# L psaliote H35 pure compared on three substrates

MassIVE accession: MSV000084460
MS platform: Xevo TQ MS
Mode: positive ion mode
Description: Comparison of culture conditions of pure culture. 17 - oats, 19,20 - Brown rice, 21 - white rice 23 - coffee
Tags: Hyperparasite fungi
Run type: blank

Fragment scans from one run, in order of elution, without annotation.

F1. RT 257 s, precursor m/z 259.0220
data = [(86.9759,24),(115.0394,10),(128.9634,11),(132.9986,100),(133.9952,28),(134.9983,25),(137.9616,10),(153.0499,30),(155.0294,22),(160.9152,35),(162.9705,11),(169.0428,14),(171.0585,27),(176.9653,29),(178.9266,20),(178.9799,10),(184.0240,11),(189.0765,12),(199.0156,22),(199.0536,22),(200.9066,16),(209.9255,13),(216.9090,14),(217.0314,26),(217.0963,10),(219.9545,13),(240.1229,14),(241.8579,22)]

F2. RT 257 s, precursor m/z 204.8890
data = [(104.0458,10),(116.9984,8),(120.9560,8),(120.9775,35),(121.9889,8),(122.1120,31),(124.9666,12),(126.9586,8),(135.9160,8),(138.9642,39),(144.9704,14),(146.9666,13),(148.9466,14),(148.9574,33),(149.0762,11),(156.9785,8),(163.0029,34),(164.9474,8),(164.9784,18),(165.0030,16),(165.9937,8),(166.8989,8),(166.9603,100),(167.0318,14),(167.9333,18),(168.0386,11),(182.9863,10),(187.0702,17)]

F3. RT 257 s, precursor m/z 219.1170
data = [(95.9746,40),(96.9620,100),(97.9651,22),(128.9496,23),(131.0373,22),(135.9247,21),(136.9270,11),(136.9932,10),(137.9861,79),(138.9624,12),(139.9693,10),(140.9618,15),(141.0105,20),(147.0543,15),(155.0345,14),(159.9977,17),(175.0483,19),(176.9623,14),(178.0133,35),(178.0885,12),(179.0339,9),(180.0075,27),(180.9973,10),(185.0465,12),(187.1107,15),(202.0579,11),(203.1394,50),(215.9619,20)]

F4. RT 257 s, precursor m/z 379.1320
data = [(137.0091,10),(155.9898,14),(167.0089,16),(174.0031,15),(195.9330,20),(243.1158,24),(254.8796,13),(260.8344,23),(265.8846,21),(275.1525,16),(281.2087,36),(297.1868,11),(297.2184,12),(299.1827,51),(299.2213,32),(310.0897,23),(317.2083,20),(319.8437,13),(321.0677,12),(330.0891,13),(332.9231,12),(339.1607,20),(340.2142,100),(340.2433,94),(341.0258,11),(341.0894,43),(341.1821,27),(341.2496,18)]

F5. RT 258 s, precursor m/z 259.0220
data = [(99.0187,16),(113.0161,17),(127.0310,15),(133.0031,100),(137.9629,16),(142.0818,35),(143.0199,20),(147.0266,11),(152.9432,45),(159.0932,16),(160.9157,15),(169.9211,11),(175.9329,14),(177.9679,16),(178.9184,32),(178.9643,25),(180.9580,20),(188.9097,18),(197.0379,24),(199.9997,12),(202.0407,15),(203.9042,23),(204.9560,18),(217.0245,12),(218.9707,14),(223.0081,18),(232.0507,14),(240.0839,15)]

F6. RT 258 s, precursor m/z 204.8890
data = [(115.9696,10),(120.9546,11),(121.0622,10),(122.9613,12),(136.9846,9),(138.0213,7),(138.9663,16),(146.9673,11),(163.0016,8),(163.0327,9),(164.9859,34),(165.0117,9),(165.0553,8),(165.1170,8),(166.9589,100),(166.9727,18),(167.0242,17),(167.0428,12),(167.9314,9),(171.0239,6),(180.9431,8),(182.0534,6),(182.9892,24),(184.9661,8),(189.9912,23),(190.0972,6),(190.9787,8),(195.1493,17)]

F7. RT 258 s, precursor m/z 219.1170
data = [(55.9344,5),(93.0668,5),(94.9702,24),(95.9733,26),(96.9621,100),(96.9748,13),(97.9622,6),(124.0707,5),(128.9526,20),(134.0716,5),(134.0980,6),(135.0443,8),(137.9236,11),(137.9905,33),(138.9918,10),(141.0101,11),(160.0001,23),(160.9545,9),(175.0956,18),(178.0133,46),(180.0927,8),(181.9967,8),(187.1094,5),(196.1196,7),(201.0507,34),(202.2569,8),(203.1383,37),(204.1369,8)]

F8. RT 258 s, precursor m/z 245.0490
data = [(84.9589,13),(99.9620,11),(107.0883,8),(118.9557,6),(128.0825,13),(132.9163,16),(134.0953,10),(144.9255,7),(147.9052,8),(155.0727,13),(162.9734,7),(165.8600,24),(187.0636,8),(187.1168,13),(187.9096,8),(188.8946,20),(188.9071,100),(202.0670,11),(203.1205,9),(205.0805,9),(205.8981,6),(205.9121,10),(206.0068,77),(206.9135,65),(206.9252,37),(227.0828,6),(229.9336,6),(230.0297,7)]

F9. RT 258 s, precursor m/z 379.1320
data = [(128.9887,14),(143.0045,23),(161.1292,17),(180.8760,19),(195.9285,25),(212.8638,18),(231.8886,25),(235.8180,20),(248.0071,18),(254.8669,35),(264.9710,21),(282.1795,15),(292.9682,18),(293.0780,32),(297.2012,14),(299.1793,100),(306.2281,14),(313.0225,36),(320.9178,17),(321.0587,30),(337.1035,13),(338.1587,15),(340.1977,22),(340.2151,24),(340.2443,38),(341.0926,45),(341.2092,26),(342.2324,23)]

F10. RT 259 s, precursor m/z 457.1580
data = [(145.0464,7),(233.0654,13),(234.8982,12),(257.0964,8),(262.9893,11),(285.0956,100),(286.0986,9),(288.0386,13),(309.1125,7),(311.1118,53),(329.1207,9),(330.7803,8),(333.0763,6),(335.1060,8),(356.0294,6),(376.1804,48),(376.3969,6),(377.1825,22),(378.9142,6),(390.0251,9),(394.1869,8),(394.2073,12),(399.1306,9),(410.1467,12),(411.1659,13),(412.1685,10),(416.2383,21),(419.6838,8)]

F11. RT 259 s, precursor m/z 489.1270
data = [(367.1052,14),(407.1411,4),(408.1282,100),(409.1314,19),(410.1286,37),(426.1423,17),(427.1420,3),(428.1411,5)]

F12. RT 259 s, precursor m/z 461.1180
data = [(383.1470,100),(401.1562,21),(424.1732,37)]

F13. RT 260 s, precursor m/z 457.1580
data = [(262.0247,9),(265.0084,24),(285.0911,30),(285.1048,25),(286.0363,9),(286.0959,7),(288.0249,18),(288.0417,15),(290.9866,6),(311.1125,24),(312.1107,8),(329.0555,5),(335.2088,7),(365.8308,8),(376.1746,41),(377.1783,9),(385.1522,29),(385.1967,8),(385.4474,10),(394.2004,14),(395.1885,7),(396.1825,5),(411.1617,100),(412.1635,8),(415.1396,16),(416.1324,8),(424.9050,5),(443.1194,6)]

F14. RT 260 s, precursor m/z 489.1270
data = [(289.0372,6),(330.1712,4),(367.1029,12),(407.1333,8),(408.1275,100),(409.1334,28),(410.1326,36),(411.1307,3),(426.1409,20),(427.1586,3),(428.1411,5)]

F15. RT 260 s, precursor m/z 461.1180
data = [(383.1467,100),(401.1575,18),(424.1749,27)]

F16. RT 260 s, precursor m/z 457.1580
data = [(271.0312,3),(285.0960,23),(286.0945,8),(288.0363,12),(294.0663,7),(308.0273,5),(311.1107,20),(316.0098,6),(319.9119,4),(335.1523,4),(349.8351,8),(376.1818,33),(377.1864,17),(378.1716,3),(384.0876,5),(385.1469,5),(386.1585,4),(394.1919,7),(395.1862,5),(398.0529,4),(401.7997,4),(410.1432,9),(411.1613,100),(412.1689,11),(418.2494,5),(419.1461,4),(420.3452,4),(426.8984,4)]

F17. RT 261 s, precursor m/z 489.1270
data = [(367.1017,12),(406.1363,3),(407.1289,6),(408.1286,100),(409.1328,24),(410.1293,32),(411.1313,5),(426.1412,11),(427.1417,5),(428.1363,5)]

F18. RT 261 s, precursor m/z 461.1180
data = [(383.1472,100),(401.1580,24),(424.1734,34)]

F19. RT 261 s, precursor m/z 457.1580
data = [(208.9802,10),(212.0487,8),(217.1056,10),(219.0734,9),(231.1732,7),(257.8340,14),(259.0833,8),(279.0860,7),(288.0181,12),(311.1094,11),(361.1685,12),(372.0182,24),(376.1792,100),(377.1075,8),(377.1830,27),(378.0147,8),(378.1735,16),(380.9859,11),(385.1285,8),(394.1913,10),(395.1893,15),(397.2376,9),(411.1614,94),(412.3192,7),(416.1315,10),(417.1512,8),(419.1383,9),(436.1333,9)]

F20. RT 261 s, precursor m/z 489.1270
data = [(367.1036,15),(407.1302,6),(408.1276,100),(409.1302,22),(410.1285,36),(411.1314,4),(426.1399,14),(428.1379,7)]

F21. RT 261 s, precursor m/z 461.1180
data = [(383.1464,100),(401.1569,23),(424.1737,41)]

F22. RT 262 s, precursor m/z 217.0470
data = [(55.9351,13),(59.9353,6),(88.9677,5),(94.0677,6),(94.9616,5),(96.9623,100),(111.9843,10),(128.9512,9),(133.9288,99),(133.9799,5),(134.9284,5),(135.9279,17),(136.9204,6),(137.9203,6),(137.9837,26),(137.9919,27),(138.9694,5),(141.0180,4),(155.0726,17),(159.9996,26),(176.0173,11),(178.0064,5),(178.0212,6),(179.0088,6),(180.0379,5),(201.0471,11),(201.0574,7),(202.1160,5)]

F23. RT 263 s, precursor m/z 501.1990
data = [(111.0443,7),(117.0628,9),(260.9368,5),(281.8796,6),(350.9654,17),(354.8792,7),(358.0503,7),(377.9265,6),(379.1063,6),(390.0814,6),(404.9722,5),(408.1228,8),(415.1720,7),(415.1924,6),(419.1213,9),(420.1492,6),(421.1432,6),(421.8120,8),(422.1365,7),(426.8274,9),(447.6620,6),(461.0519,10),(461.1266,43),(461.1741,14),(462.1155,6),(462.1361,7),(483.1422,6),(501.1968,100)]

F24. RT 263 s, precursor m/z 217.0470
data = [(92.9043,17),(94.9642,7),(96.9612,100),(120.9912,8),(127.0740,6),(128.9532,10),(133.9297,52),(134.9263,10),(135.9297,16),(136.9309,5),(137.9731,6),(137.9864,23),(138.9638,14),(155.0666,8),(157.0567,7),(160.0002,18),(173.0862,9),(174.0497,8),(175.0211,5),(178.0130,20),(179.0124,6),(179.0239,6),(179.0633,8),(180.0020,13),(199.1438,5),(200.1481,5),(201.0515,19),(203.1429,6)]

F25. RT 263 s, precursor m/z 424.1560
data = [(165.1307,29),(221.8813,26),(226.0177,28),(240.0624,32),(243.1050,25),(262.9825,31),(295.1429,25),(311.0234,22),(317.0275,51),(318.1441,49),(326.9265,39),(327.0356,46),(333.3833,23),(334.0208,30),(334.1454,100),(339.2092,27),(340.2153,26),(341.0119,40),(343.1347,43),(361.1801,33),(362.0773,26),(366.9135,25),(366.9304,26),(382.2614,30),(383.1471,43),(385.1055,33),(406.3406,22),(410.2591,34)]

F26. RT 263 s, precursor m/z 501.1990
data = [(210.9174,19),(257.1047,32),(275.1148,19),(288.0228,19),(330.9617,19),(339.1676,16),(346.3416,20),(352.0208,22),(359.7706,17),(361.7860,36),(377.8026,23),(380.1144,37),(383.0608,30),(388.0976,16),(394.0442,15),(411.0887,16),(413.9438,24),(418.1146,24),(419.1505,21),(420.1283,25),(421.1353,32),(422.1282,28),(433.1802,17),(443.2092,23),(451.8690,17),(455.2086,19),(461.1324,100),(461.1892,44)]

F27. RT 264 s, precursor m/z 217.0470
data = [(92.9016,24),(96.9607,100),(107.0861,7),(107.9402,6),(113.0356,6),(128.9490,5),(131.0649,11),(133.9216,33),(133.9313,58),(134.9277,17),(134.9621,8),(135.9280,25),(137.9222,6),(137.9847,38),(141.0055,5),(147.9995,14),(155.0659,12),(159.1210,8),(160.0053,19),(161.0062,12),(162.0018,5),(174.1333,7),(178.0072,28),(178.0206,13),(178.9705,8),(179.9865,15),(199.0228,8),(203.0480,5)]

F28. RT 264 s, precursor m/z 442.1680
data = [(137.9766,4),(282.0276,4),(291.9763,4),(294.1614,4),(305.0371,5),(308.0269,5),(331.2978,4),(331.8654,5),(338.0020,9),(340.9263,5),(341.0263,9),(354.8643,5),(359.1361,4),(372.6594,5),(374.0166,4),(383.0789,7),(383.1468,100),(384.1442,9),(384.1601,7),(385.1553,6),(394.1884,4),(401.1590,14),(401.2253,4),(403.1613,12),(405.2024,6),(411.1991,4),(421.1490,8),(424.1745,24)]

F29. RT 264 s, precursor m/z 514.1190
data = [(102.1283,26),(184.2140,6),(281.1004,7),(343.0867,7),(351.1310,100),(352.1317,8),(368.7265,5),(369.1427,22),(378.4549,6),(382.7617,5),(391.0312,5),(392.1555,28),(393.1587,5),(411.1868,13),(421.5020,6),(429.1855,14),(429.4998,6),(432.0344,8),(432.0976,7),(436.1392,5),(436.2929,9),(439.0112,6),(453.1377,5),(453.2079,5),(455.1740,7),(455.1985,5),(473.0766,7),(492.2270,5)]

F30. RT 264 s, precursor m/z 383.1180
data = [(197.1143,29),(237.0671,83),(239.0782,43),(249.0424,50),(254.8758,37),(255.0878,33),(255.8648,36),(270.9799,26),(287.0638,28),(294.8084,65),(314.7047,29),(317.2119,33),(324.0293,60),(327.0502,30),(327.2048,34),(328.9600,26),(341.0988,80),(341.1722,40),(341.1904,52),(343.0375,33),(343.0919,29),(349.0421,32),(349.0633,27),(351.0656,100),(365.2453,39),(367.0703,69),(368.2272,29),(368.2416,35)]

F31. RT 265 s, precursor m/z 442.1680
data = [(175.1432,5),(177.0827,7),(230.8834,4),(257.1060,4),(280.9557,9),(324.1498,6),(326.6642,5),(340.1075,5),(340.9301,8),(353.8671,16),(355.0730,13),(373.1642,5),(383.1482,100),(384.1449,14),(385.1495,10),(387.1678,5),(398.2616,5),(399.9995,5),(400.1880,6),(401.1407,4),(401.1585,12),(404.1525,7),(404.8963,4),(424.1576,10),(424.1879,8),(424.2664,5),(425.1460,4),(427.2396,4)]

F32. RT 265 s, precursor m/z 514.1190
data = [(102.1315,18),(111.0500,7),(183.9785,9),(241.1016,8),(351.1300,100),(352.1137,8),(352.1299,9),(352.1542,16),(352.1925,9),(353.1222,6),(369.1322,8),(369.1447,6),(392.1499,20),(392.1719,17),(393.1729,8),(397.0609,6),(410.1740,20),(411.1703,11),(415.2239,7),(422.4236,11),(429.1728,7),(429.1909,7),(430.1814,6),(456.1284,9),(473.0758,20),(475.1373,9),(476.6537,7),(481.4938,7)]

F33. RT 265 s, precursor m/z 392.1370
data = [(138.0180,25),(204.9540,28),(232.8893,39),(235.9461,31),(238.0135,39),(243.2107,36),(250.8540,24),(254.8658,88),(255.8112,28),(276.8831,34),(292.9297,28),(304.8740,26),(311.1819,58),(312.3217,34),(313.1750,25),(313.1998,66),(314.2043,28),(315.1169,27),(315.9588,33),(330.9478,31),(332.9025,43),(335.8889,31),(336.9303,38),(341.2551,53),(349.0612,100),(352.8899,25),(352.9480,28),(354.2244,81)]

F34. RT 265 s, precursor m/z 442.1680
data = [(221.0791,6),(234.9293,6),(266.9176,7),(268.0478,6),(287.9203,5),(297.2039,6),(322.9295,5),(324.8073,4),(324.9295,6),(337.2346,6),(341.3947,5),(359.1251,4),(361.0005,8),(368.0913,4),(373.1624,6),(383.1439,100),(383.1627,31),(383.2775,4),(384.1473,14),(385.1301,5),(401.1539,21),(401.2079,6),(402.1483,5),(402.9716,4),(403.9621,7),(420.1742,5),(424.0858,5),(424.1749,34)]

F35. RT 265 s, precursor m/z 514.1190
data = [(161.9164,9),(219.0827,7),(245.9825,13),(313.1123,7),(351.1087,14),(351.1324,100),(351.3023,8),(352.1324,19),(353.1130,7),(353.1340,16),(369.1401,52),(392.1591,56),(403.2225,18),(410.1459,9),(410.1721,21),(410.6545,7),(411.1747,7),(414.8684,8),(429.1851,24),(429.1993,8),(439.8137,7),(454.1908,18),(456.7800,7),(463.0582,12),(469.4359,28),(473.0887,13),(474.0729,13),(475.1572,11)]

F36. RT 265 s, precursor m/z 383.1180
data = [(198.0345,14),(204.9499,18),(234.1767,20),(237.0771,16),(251.9209,15),(254.8699,34),(254.9242,81),(269.9453,23),(274.8710,100),(275.9331,14),(286.1579,16),(297.1232,36),(300.0932,15),(300.1109,34),(305.0750,14),(323.1454,21),(325.2432,15),(327.0581,19),(341.0173,16),(341.0973,15),(341.1988,19),(342.0936,21),(343.1102,14),(344.2417,23),(345.1254,15),(345.1806,33),(368.2228,17),(368.2599,23)]

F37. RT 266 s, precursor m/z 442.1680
data = [(210.0349,5),(211.0460,6),(269.1424,6),(280.9208,5),(289.9127,9),(291.9557,5),(298.2794,9),(311.9451,5),(316.2728,7),(362.0563,12),(363.0510,10),(364.9679,11),(383.1472,100),(383.2727,7),(384.1366,13),(384.1572,20),(385.0443,5),(385.1477,9),(386.0828,6),(400.2559,10),(401.1592,8),(404.1403,7),(412.9742,8),(424.1790,35),(424.2481,6),(425.1815,9),(425.9147,7),(426.1586,6)]

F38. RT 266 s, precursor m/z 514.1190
data = [(102.1287,15),(301.9741,4),(326.0382,4),(330.8740,5),(351.1302,100),(352.1255,22),(353.1303,7),(369.1484,19),(370.3442,14),(387.1489,6),(392.1505,17),(392.1700,7),(393.1588,4),(403.2775,5),(404.0710,4),(410.1621,5),(411.1773,11),(412.1852,4),(426.1941,7),(427.8854,7),(428.1800,9),(429.1975,4),(446.0327,4),(456.1942,4),(475.1465,4),(481.1211,4),(484.0772,6),(501.0292,4)]

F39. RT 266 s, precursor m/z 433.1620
data = [(75.8977,3),(91.9725,3),(95.0334,3),(205.8224,5),(216.0943,6),(305.2005,4),(309.0273,3),(325.1919,3),(350.0541,6),(351.2118,13),(353.2217,16),(355.1569,8),(355.2412,4),(370.1765,3),(373.1630,3),(393.3014,16),(394.3007,6),(396.1791,100),(396.2625,4),(413.3463,3)]

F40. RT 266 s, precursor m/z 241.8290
data = [(131.0332,24),(137.1301,29),(139.9638,30),(142.9044,45),(142.9144,32),(144.8759,21),(155.0715,24),(158.9004,23),(160.9917,21),(165.0253,21),(171.1104,23),(175.0261,100),(183.9312,97),(184.0123,30),(186.0348,56),(195.0266,24),(197.0382,27),(200.0140,40),(200.0259,79),(201.0547,70),(201.1297,29),(201.1946,26),(228.0713,21)]

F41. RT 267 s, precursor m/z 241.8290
data = [(113.9638,13),(120.9732,19),(126.9210,20),(132.9906,19),(142.9047,15),(142.9190,24),(155.0639,21),(158.9821,34),(159.9866,18),(160.9933,21),(162.9480,79),(171.9534,25),(177.9274,25),(181.9550,90),(182.9621,17),(183.0384,60),(183.9075,14),(183.9326,33),(186.9073,56),(199.9227,16),(200.0774,21),(200.2053,15),(201.0395,100),(201.0737,19),(201.9423,18),(203.0658,16),(217.1194,15),(224.1590,18)]

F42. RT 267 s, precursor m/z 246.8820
data = [(71.0500,11),(115.0301,10),(118.9473,11),(124.0330,10),(133.0311,18),(144.9154,27),(156.0784,17),(156.9716,11),(157.9684,9),(160.9095,14),(160.9602,11),(161.9196,11),(164.0207,11),(165.0143,9),(166.0309,10),(166.9799,9),(187.9161,11),(188.9026,52),(189.0050,26),(189.9084,10),(197.0317,12),(206.0069,27),(206.9159,100),(207.0314,60),(207.9211,11),(207.9986,15),(209.9173,9),(228.0831,12)]

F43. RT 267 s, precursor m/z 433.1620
data = [(133.0148,5),(188.9003,3),(303.1889,6),(309.0205,7),(347.8329,3),(350.0526,7),(351.2112,9),(353.2263,16),(355.1500,15),(393.2943,20),(394.3003,4),(395.0617,3),(396.1781,100),(396.2648,6),(415.2876,3)]

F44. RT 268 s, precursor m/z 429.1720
data = [(234.9183,20),(257.9135,12),(267.1123,12),(277.8391,11),(291.3325,11),(294.8203,16),(302.3080,11),(304.7958,12),(305.2111,16),(305.9734,15),(306.8796,31),(309.0271,73),(309.3522,29),(316.8798,12),(321.0077,16),(340.9389,16),(342.0121,13),(343.9783,22),(345.4134,13),(348.2025,17),(349.0395,12),(350.0516,100),(351.2010,14),(369.2263,12),(384.4707,26),(393.1955,22),(413.2082,14),(415.0476,13)]

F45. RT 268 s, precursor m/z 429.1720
data = [(99.1071,9),(161.0337,12),(193.0132,19),(193.0408,10),(219.1216,12),(234.0429,10),(240.0280,10),(272.7953,12),(303.1902,10),(306.8833,9),(307.0263,18),(308.1412,9),(309.0267,51),(317.2915,14),(327.1173,9),(331.1030,14),(333.1776,12),(335.8745,27),(349.1945,22),(350.0493,100),(350.8862,11),(351.1986,9),(351.2133,13),(352.0757,9),(388.1048,10),(413.1327,34),(415.0811,12),(429.1745,13)]

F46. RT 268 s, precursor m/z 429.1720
data = [(83.0457,65),(89.0613,52),(105.0715,18),(119.0850,17),(145.0440,16),(163.1104,16),(189.0374,18),(216.0854,25),(217.1138,18),(249.9187,26),(250.8720,23),(297.8599,22),(304.7984,22),(309.0076,34),(309.0270,55),(309.0511,25),(309.8216,16),(323.1733,19),(325.3308,19),(329.7943,21),(332.0508,34),(347.7199,43),(348.1286,17),(350.0509,100),(351.2025,33),(361.9842,26),(369.2568,22),(386.9479,21)]

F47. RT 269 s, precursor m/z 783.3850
data = [(57.9612,100),(60.0866,59),(67.1010,49),(73.0300,70),(132.0490,53),(134.1472,48),(148.0763,87),(162.9102,48),(182.7939,56),(206.1421,56),(221.1380,55),(306.1730,55),(394.9411,49),(408.4210,58),(432.9068,63),(496.1232,86),(511.0447,52),(528.6609,62),(534.7215,69),(562.9090,52),(621.2070,52),(648.1097,64),(663.2210,50),(664.1824,61),(721.8553,50),(724.5035,98),(744.0609,58),(747.8526,68)]

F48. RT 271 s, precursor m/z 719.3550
data = [(232.0259,33),(334.7207,31),(367.0781,70),(381.0722,35),(383.0912,44),(383.9336,35),(448.9941,100),(452.0745,32),(479.3593,32),(507.8979,34),(542.6367,55),(553.4355,31),(559.8444,37),(570.3251,33),(580.6259,45),(590.7942,71),(603.6013,43),(615.7502,37),(619.1543,31),(638.2101,38),(657.1174,44),(662.0628,94),(664.7654,56),(669.3648,32),(679.2131,55),(681.0692,85),(681.2028,38),(683.3952,34)]

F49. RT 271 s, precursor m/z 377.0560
data = [(56.0373,12),(82.9542,9),(157.0460,41),(193.0477,24),(288.9112,9),(289.9578,11),(305.0642,100),(306.0674,16),(307.3178,13),(309.0947,100),(310.1046,13),(315.0678,11),(321.0598,13),(328.3542,9),(340.2029,10),(346.7436,14),(370.3423,11)]

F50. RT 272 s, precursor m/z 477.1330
data = [(157.0486,10),(203.8916,10),(204.0469,6),(299.0429,11),(305.0652,13),(350.8662,8),(351.1314,7),(352.1989,6),(353.1321,7),(368.8857,10),(381.8969,6),(390.8522,8),(394.1208,14),(395.1438,30),(395.1831,16),(397.1655,30),(399.1702,12),(401.1591,7),(405.0583,6),(405.1142,23),(431.1241,16),(436.1741,18),(436.3350,9),(437.1902,8),(438.1942,8),(439.1877,10),(440.1788,9),(477.1385,100)]

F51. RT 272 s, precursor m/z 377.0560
data = [(73.0283,6),(111.0419,3),(157.0474,25),(158.0466,3),(193.0481,11),(220.9980,3),(225.0583,5),(232.8941,3),(235.9693,5),(244.8566,4),(281.0709,3),(281.1915,6),(294.0552,4),(297.0347,6),(297.1638,8),(305.0620,100),(306.0655,19),(309.0966,40),(310.0949,5),(321.0663,8),(339.0718,4),(369.9904,4)]
